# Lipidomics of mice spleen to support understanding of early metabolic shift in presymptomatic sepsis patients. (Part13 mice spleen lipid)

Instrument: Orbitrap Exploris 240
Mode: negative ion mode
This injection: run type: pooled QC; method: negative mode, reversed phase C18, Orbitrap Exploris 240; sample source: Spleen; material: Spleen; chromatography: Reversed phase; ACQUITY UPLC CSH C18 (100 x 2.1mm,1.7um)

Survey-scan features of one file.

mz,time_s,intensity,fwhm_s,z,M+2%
819.156,473,3.5e5,8,1,29
502.138,473,2.3e5,14,1,79
806.495,474,9.3e5,8,1,-
1038.077,474,3.4e5,9,1,-
964.550,474,2.3e5,10,-,-
492.109,474,2.1e5,12,-,-
868.465,475,5.7e5,8,1,-
741.517,475,3.2e5,10,-,-
936.453,475,3.1e5,10,-,-
874.482,475,2.6e5,9,-,-
967.172,475,2.1e5,14,-,-
239.949,475,2.0e5,18,-,-
773.532,475,3.3e5,10,1,20
877.124,475,2.2e5,11,-,-
764.545,476,1.0e6,4,1,-
1094.100,478,2.9e5,6,-,-
1090.104,479,5.2e5,14,1,108
746.513,479,2.1e5,8,-,-
1039.131,479,1.9e5,5,-,-
1101.132,479,3.2e5,16,-,-
1026.197,480,1.1e6,13,-,-
1072.179,480,3.9e5,12,-,-
1020.222,480,1.6e6,10,-,-
1066.217,480,3.5e5,11,-,-
1056.101,480,2.9e5,3,-,-
968.170,480,2.1e5,19,-,-
1038.130,480,2.0e5,6,-,-
836.582,481,8.2e5,10,-,-
790.538,481,4.9e5,22,-,-
998.122,481,2.8e5,8,-,-
310.931,481,2.7e5,7,-,-
1045.173,481,2.4e5,6,-,-
317.072,482,4.0e5,8,-,-
288.936,482,3.8e5,9,-,-
1034.155,482,3.2e5,9,1,-
838.588,482,2.1e5,5,-,-
931.225,482,2.0e5,6,-,-
298.047,482,1.3e6,8,-,-
304.914,482,1.0e6,15,-,-
1036.088,482,8.6e5,16,-,-
959.228,482,8.4e5,8,-,-
1066.068,482,5.5e5,7,-,-
973.220,482,4.8e5,8,-,-
464.114,482,4.3e5,7,-,-
999.121,482,3.5e5,10,-,-
958.120,482,2.8e5,5,-,-
372.901,482,2.7e5,17,-,-
655.159,482,2.6e5,9,-,-
1091.179,482,2.2e5,8,-,-
993.201,482,1.9e5,8,-,-
242.056,483,4.3e5,7,-,-
995.124,483,4.2e5,11,1,-
986.212,483,4.1e5,8,1,-
985.213,483,4.1e5,9,-,-
1027.194,483,4.0e5,12,-,-
1071.180,483,3.2e5,14,-,-
1103.134,483,2.8e5,17,-,-
238.062,483,2.8e5,9,-,-
238.312,483,2.5e5,8,-,-
878.125,483,2.4e5,12,-,-
203.087,484,1.4e6,13,-,-
203.074,484,6.6e5,9,-,-
730.177,484,4.9e5,8,1,-
997.122,484,4.8e5,11,-,-
1093.102,484,4.5e5,16,1,-
1073.178,484,3.6e5,12,-,-
237.812,484,3.0e5,8,-,-
440.889,484,2.3e5,57,-,-
1037.209,484,2.1e5,6,-,-
953.129,484,1.7e6,8,1,63
579.070,484,1.6e6,8,1,40
669.119,484,1.1e6,8,1,54
299.043,484,1.0e6,8,-,-
976.233,484,8.1e5,7,-,-
937.181,484,5.5e5,5,1,-
1068.064,484,5.4e5,10,1,71
894.481,484,5.3e5,11,-,-
729.177,484,4.8e5,9,-,-
787.165,484,4.0e5,6,1,-
1067.065,484,2.8e5,6,-,-
995.195,484,2.7e5,11,-,-
969.164,484,2.7e5,6,-,-
1044.175,484,2.4e5,10,-,-
1090.179,484,2.3e5,8,-,-
1043.178,484,2.0e5,14,-,-
741.160,485,1.6e6,7,1,-
1035.089,485,1.4e6,16,-,-
972.221,485,1.0e6,10,-,-
1063.228,485,6.9e5,10,1,77
837.584,485,4.8e5,10,-,-
241.063,485,4.7e5,8,-,-
1005.152,485,4.5e5,10,1,-
988.211,485,3.6e5,7,1,-
960.227,485,3.1e5,7,-,-
227.494,485,2.8e5,14,-,-
1067.211,485,2.7e5,10,-,-
237.806,485,2.5e5,4,-,-
315.058,485,2.5e5,8,-,-
508.876,485,1.9e5,9,-,-
242.944,486,4.7e5,17,-,-
201.071,486,3.8e5,10,-,-
1037.087,486,3.7e5,14,-,-
962.468,486,3.2e5,12,-,-
1049.118,486,2.0e5,5,-,-
895.485,486,3.0e5,14,-,-
887.564,487,9.6e5,8,-,-
900.497,487,2.9e5,8,-,-
877.213,487,2.5e5,11,-,-
832.510,488,7.1e5,12,1,-
595.124,488,2.2e5,7,-,-
1102.131,488,3.2e5,19,-,-
1100.132,488,3.1e5,17,-,-
653.087,489,9.9e5,9,1,46
888.569,489,4.8e5,9,-,-
745.067,489,4.7e5,3,-,-
902.179,489,3.3e5,8,-,-
744.026,489,2.5e5,5,-,-
800.612,489,2.3e5,9,-,-
900.180,490,7.1e5,10,-,-
865.592,490,5.2e5,10,1,-
927.562,490,4.0e5,7,-,-
767.533,490,3.7e5,10,-,-
736.548,490,2.7e5,4,-,-
1047.114,490,2.3e5,16,-,-
858.187,490,2.0e5,7,-,-
671.098,490,9.1e5,8,1,40
744.209,490,7.1e5,7,1,-
811.127,490,4.3e5,9,1,80
853.578,490,2.8e5,19,-,-
929.071,490,2.2e5,7,-,-
743.252,491,4.1e5,8,1,-
918.206,491,2.4e5,8,1,-
862.597,492,1.0e6,9,1,-
892.172,492,6.2e5,10,-,-
901.179,492,4.6e5,10,-,-
983.089,492,3.4e5,8,1,-
945.080,492,1.9e5,6,-,-
854.591,492,1.4e6,10,1,-
859.184,492,7.3e5,10,1,81
930.113,492,4.3e5,5,-,-
796.598,492,3.9e5,8,-,-
958.053,492,3.9e5,7,-,-
920.082,492,3.1e5,7,1,-
982.088,492,3.0e5,6,-,-
887.110,492,2.3e5,4,-,-
960.051,493,4.6e5,7,1,80
876.157,493,4.4e5,14,1,-
968.088,493,3.1e5,7,1,97
920.205,493,2.1e5,7,-,-
864.601,494,2.0e5,6,-,-
810.566,494,1.7e6,9,1,16
782.494,494,3.8e5,8,1,-
791.542,494,3.7e5,18,-,-
896.561,494,3.1e5,11,1,-
524.081,494,3.1e5,8,-,-
879.194,495,1.4e6,7,1,70
875.158,495,9.2e5,12,-,-
1146.095,495,2.8e5,9,-,-
1147.092,496,3.4e5,9,1,42
713.145,496,2.8e5,13,-,-
1055.041,496,2.7e5,7,1,106
1012.446,497,2.2e5,8,-,-
1145.093,497,2.2e5,7,-,-
815.503,497,6.7e5,10,1,-
595.099,497,6.0e5,7,1,42
877.473,497,5.2e5,8,1,-
445.084,497,4.2e5,7,1,24
967.174,497,3.6e5,8,1,66
878.121,497,3.4e5,10,1,47
796.167,497,3.4e5,7,1,-
1131.133,497,2.7e5,9,1,-
844.473,497,2.7e5,12,1,-
1020.221,497,2.5e5,20,-,-
1101.051,497,2.1e5,6,1,-
830.475,497,2.1e5,8,-,-
892.085,498,1.0e6,7,1,90
757.191,498,4.3e5,8,1,52
231.932,498,2.6e5,3,-,-
882.057,498,2.4e5,7,1,91
1089.124,498,2.1e5,8,-,-
902.113,499,1.5e6,4,1,48
1055.153,499,2.6e5,10,1,-
891.436,499,1.9e5,5,1,-
876.469,499,9.4e5,9,-,-
1086.129,499,6.5e5,9,1,58
793.170,499,5.5e5,7,1,100
944.457,499,5.2e5,8,1,21
820.189,499,4.2e5,7,1,54
877.119,499,4.1e5,8,-,-
636.278,499,3.4e5,7,1,-
829.193,499,2.0e5,6,1,-
1006.426,499,1.9e5,9,1,-
831.485,499,1.9e5,8,-,-
937.181,500,1.6e6,7,1,82
814.500,500,1.3e6,9,-,-
1085.128,500,5.5e5,8,-,-
749.522,500,4.0e5,10,-,-
1005.167,500,3.8e5,8,1,-
882.486,500,3.7e5,9,-,-
1019.221,500,2.3e5,20,-,-
